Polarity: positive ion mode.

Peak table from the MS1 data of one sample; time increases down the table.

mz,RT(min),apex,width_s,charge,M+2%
153.131,10.19,3.0e0,3,-,-
130.004,10.20,9.4e0,4,-,-
700.375,10.20,7.1e0,6,-,-
109.514,10.20,3.0e0,5,-,-
366.151,10.21,1.6e1,8,-,-
113.017,10.21,1.3e1,5,-,-
446.268,10.21,7.1e0,4,-,-
153.020,10.21,4.1e0,5,-,-
367.152,10.21,2.1e1,4,2,-
153.982,10.21,1.3e1,6,-,-
151.982,10.22,4.1e0,3,-,-
217.890,10.22,3.0e0,5,-,-
184.986,10.23,2.6e1,10,-,-
429.167,10.23,2.0e0,6,-,-
734.316,10.23,2.0e0,3,-,-
741.258,10.24,4.1e0,4,-,-
101.511,10.25,8.1e0,4,-,-
406.192,10.25,3.0e0,3,-,-
258.892,10.26,1.3e1,8,-,-
368.151,10.26,1.0e1,5,-,-
242.894,10.26,7.7e0,3,-,-
109.026,10.26,3.0e0,5,-,-
182.991,10.27,1.8e1,6,-,-
167.989,10.27,8.1e0,2,-,-
126.960,10.27,7.1e0,3,-,-
112.964,10.28,1.0e1,6,-,-
110.020,10.29,3.7e1,25,-,-
476.282,10.29,3.0e1,6,-,-
112.520,10.29,1.2e1,22,-,-
694.385,10.29,1.0e1,4,-,-
122.973,10.29,2.0e0,4,-,-
100.012,10.30,1.0e1,3,-,-
111.120,10.30,5.1e0,2,-,-
701.379,10.30,4.1e0,3,-,-
176.967,10.32,5.1e0,5,-,-
661.385,10.32,5.1e0,3,-,-
239.885,10.32,3.0e0,5,-,-
158.006,10.32,1.5e1,6,-,-
477.286,10.32,1.2e1,6,-,-
139.989,10.33,3.5e1,12,-,-
520.275,10.33,2.2e1,3,-,-
159.965,10.33,1.8e1,5,-,-
171.989,10.33,1.2e1,4,-,-
699.362,10.35,1.9e1,4,-,-
112.962,10.36,1.5e1,5,-,-
158.003,10.36,1.5e1,3,-,-
140.999,10.36,1.2e1,7,-,-
117.931,10.37,5.1e0,7,-,-
696.380,10.37,4.5e0,3,-,-
286.120,10.37,3.0e0,6,-,-
143.964,10.38,2.2e1,5,-,-
182.992,10.38,9.1e0,3,-,-
163.987,10.38,6.1e0,3,-,-
102.123,10.38,4.1e0,6,-,-
112.517,10.39,1.4e1,11,-,-
100.016,10.39,7.1e0,10,-,-
110.519,10.39,5.1e0,4,-,-
741.248,10.39,3.0e0,3,-,-
242.891,10.40,7.1e0,4,-,-
184.982,10.41,2.4e1,4,-,-
165.985,10.41,1.3e1,10,-,-
258.885,10.41,1.1e1,5,-,-
201.017,10.41,5.1e0,3,-,-
143.958,10.42,2.1e1,4,-,-
112.956,10.43,1.4e1,2,-,-
569.250,10.43,7.1e0,4,-,-
244.218,10.43,3.0e0,4,-,-
699.362,10.44,3.7e1,14,1,-
368.147,10.44,1.8e1,5,-,-
571.245,10.44,9.1e0,8,-,-
293.233,10.44,8.1e0,4,-,-
515.322,10.45,1.3e1,4,-,-
223.985,10.45,8.1e0,4,-,-
229.140,10.45,4.1e0,4,-,-
151.988,10.45,4.1e0,6,-,-
354.272,10.46,2.8e1,11,-,-
497.316,10.46,2.6e1,6,-,-
261.227,10.46,2.2e1,11,-,-
145.935,10.46,2.1e1,5,-,-
113.014,10.46,1.7e1,4,-,-
117.963,10.46,1.5e1,5,-,-
102.097,10.46,4.1e0,3,-,-
624.784,10.46,2.0e0,3,-,-
733.294,10.47,1.3e1,4,-,-
153.990,10.47,1.1e1,6,-,-
147.931,10.47,2.0e0,4,-,-
335.263,10.48,2.8e1,3,-,-
367.657,10.48,1.0e1,4,-,-
127.977,10.49,5.1e0,5,-,-
111.930,10.49,3.0e0,4,-,-
131.963,10.49,2.0e0,5,-,-
368.653,10.49,8.1e0,5,-,-
171.155,10.49,3.0e0,5,-,-
169.987,10.51,1.1e1,5,-,-
661.348,10.51,2.0e0,4,-,-
368.155,10.52,1.6e1,4,-,-
199.991,10.52,8.1e0,4,-,-
335.269,10.53,2.3e1,6,-,-
158.007,10.53,1.2e1,12,-,-
368.327,10.54,3.6e0,3,-,-
